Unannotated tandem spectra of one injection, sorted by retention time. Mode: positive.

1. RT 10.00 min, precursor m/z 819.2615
mz:519.441 | I:69
mz:520.443 | I:24
mz:521.455 | I:98
mz:522.459 | I:35
mz:523.470 | I:17
mz:545.456 | I:58
mz:546.457 | I:21
mz:547.471 | I:100
mz:548.474 | I:38
mz:549.486 | I:17
mz:550.490 | I:7
mz:573.487 | I:73
mz:574.490 | I:32
mz:575.503 | I:68
mz:576.504 | I:29
mz:577.516 | I:9
mz:601.516 | I:38
mz:602.521 | I:17
mz:603.534 | I:33
mz:604.535 | I:16
mz:801.691 | I:16
mz:802.696 | I:12

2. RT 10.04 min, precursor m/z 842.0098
mz:184.073 | I:100
mz:292.305 | I:9
mz:337.275 | I:9
mz:507.438 | I:27
mz:509.445 | I:32
mz:521.449 | I:12
mz:533.441 | I:11
mz:535.468 | I:46
mz:544.447 | I:14
mz:545.457 | I:28
mz:547.476 | I:31
mz:561.484 | I:20
mz:575.497 | I:30
mz:575.506 | I:18
mz:599.504 | I:25
mz:600.505 | I:12
mz:644.582 | I:12
mz:661.669 | I:15
mz:823.717 | I:15
mz:824.677 | I:40
mz:824.739 | I:24
mz:825.702 | I:14

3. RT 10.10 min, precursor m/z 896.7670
mz:245.226 | I:5
mz:261.221 | I:11
mz:263.236 | I:12
mz:319.262 | I:5
mz:337.272 | I:12
mz:339.289 | I:5
mz:525.464 | I:5
mz:573.484 | I:9
mz:597.481 | I:55
mz:599.496 | I:93
mz:600.529 | I:6
mz:600.896 | I:6
mz:601.103 | I:9
mz:601.295 | I:7
mz:601.510 | I:46
mz:603.528 | I:4
mz:617.509 | I:5
mz:625.515 | I:9
mz:861.727 | I:22
mz:879.733 | I:100
mz:893.889 | I:9
mz:896.759 | I:54

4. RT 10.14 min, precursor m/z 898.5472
mz:261.223 | I:4
mz:262.226 | I:3
mz:263.237 | I:5
mz:337.274 | I:3
mz:339.289 | I:3
mz:574.490 | I:3
mz:575.497 | I:4
mz:576.508 | I:4
mz:577.508 | I:3
mz:597.488 | I:11
mz:598.491 | I:35
mz:599.499 | I:72
mz:600.506 | I:96
mz:601.511 | I:100
mz:602.523 | I:37
mz:603.526 | I:35
mz:626.522 | I:3
mz:627.529 | I:4
mz:863.740 | I:10
mz:880.744 | I:9
mz:881.748 | I:87
mz:895.888 | I:5

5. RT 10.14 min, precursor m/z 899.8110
mz:263.238 | I:3
mz:264.242 | I:2
mz:339.286 | I:3
mz:575.497 | I:2
mz:576.502 | I:3
mz:577.511 | I:3
mz:578.511 | I:2
mz:597.487 | I:3
mz:598.491 | I:13
mz:599.498 | I:42
mz:600.505 | I:76
mz:601.512 | I:91
mz:602.517 | I:100
mz:603.525 | I:28
mz:604.529 | I:22
mz:626.524 | I:2
mz:627.527 | I:3
mz:628.532 | I:3
mz:864.741 | I:8
mz:881.747 | I:4
mz:882.755 | I:95
mz:896.893 | I:4

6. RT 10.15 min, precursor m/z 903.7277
mz:83.088 | I:1
mz:100.114 | I:11
mz:101.117 | I:1
mz:184.074 | I:2
mz:185.076 | I:1
mz:575.506 | I:1
mz:600.511 | I:1
mz:601.512 | I:1
mz:602.518 | I:1
mz:604.536 | I:1
mz:621.477 | I:1
mz:622.487 | I:1
mz:623.486 | I:1
mz:718.679 | I:1
mz:845.680 | I:1
mz:886.745 | I:1
mz:900.808 | I:1
mz:900.862 | I:1
mz:903.736 | I:100

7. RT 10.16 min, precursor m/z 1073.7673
mz:116.969 | I:5
mz:195.037 | I:100
mz:1073.764 | I:37

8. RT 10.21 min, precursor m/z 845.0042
mz:184.074 | I:49
mz:237.220 | I:3
mz:261.219 | I:3
mz:313.273 | I:3
mz:523.473 | I:10
mz:545.456 | I:31
mz:547.471 | I:100
mz:549.484 | I:15
mz:571.471 | I:35
mz:573.487 | I:90
mz:575.502 | I:27
mz:577.518 | I:45
mz:589.491 | I:3
mz:599.510 | I:31
mz:601.521 | I:14
mz:603.525 | I:5
mz:603.552 | I:5
mz:605.554 | I:3
mz:809.688 | I:3
mz:825.689 | I:6
mz:827.711 | I:26

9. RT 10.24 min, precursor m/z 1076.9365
mz:116.968 | I:1
mz:195.036 | I:17
mz:196.039 | I:2
mz:264.269 | I:4
mz:574.556 | I:1
mz:602.586 | I:1
mz:614.618 | I:1
mz:618.612 | I:1
mz:630.615 | I:12
mz:632.633 | I:6
mz:648.625 | I:4
mz:658.646 | I:1
mz:792.668 | I:1
mz:794.680 | I:1
mz:1058.926 | I:19
mz:1076.935 | I:100

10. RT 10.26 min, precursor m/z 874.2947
mz:263.238 | I:3
mz:264.241 | I:2
mz:573.487 | I:21
mz:574.491 | I:45
mz:575.500 | I:59
mz:576.505 | I:100
mz:577.510 | I:27
mz:578.521 | I:8
mz:599.502 | I:23
mz:600.506 | I:56
mz:601.514 | I:31
mz:602.521 | I:45
mz:603.526 | I:12
mz:604.536 | I:2
mz:838.730 | I:4
mz:856.745 | I:28
mz:857.747 | I:13

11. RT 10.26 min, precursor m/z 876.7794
mz:184.073 | I:1
mz:263.236 | I:1
mz:264.241 | I:1
mz:574.488 | I:3
mz:575.497 | I:7
mz:576.502 | I:14
mz:577.508 | I:20
mz:578.513 | I:21
mz:579.517 | I:13
mz:580.527 | I:1
mz:581.533 | I:1
mz:600.508 | I:3
mz:601.512 | I:7
mz:602.513 | I:13
mz:603.519 | I:13
mz:604.529 | I:7
mz:605.530 | I:6
mz:691.651 | I:3
mz:841.739 | I:1
mz:858.756 | I:1
mz:859.755 | I:13
mz:876.781 | I:100

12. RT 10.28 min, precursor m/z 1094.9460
mz:264.269 | I:4
mz:630.616 | I:12
mz:632.629 | I:3
mz:648.625 | I:9
mz:793.670 | I:2
mz:794.683 | I:6
mz:795.682 | I:16
mz:900.734 | I:11
mz:1076.938 | I:100
mz:1077.939 | I:8
mz:1094.948 | I:36

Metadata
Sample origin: Mus musculus
Treatment: high-fat diet (54% kcal lard)
Method: QTOF positive mode
Genotype: wild type
Time: 36 weeks of age
Strain: BL6 (C57BL/6J)
Material: sciatic nerve
Dataset: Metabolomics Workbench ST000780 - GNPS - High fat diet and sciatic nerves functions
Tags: Metabolomics Workbench, ST000780, MS analysis
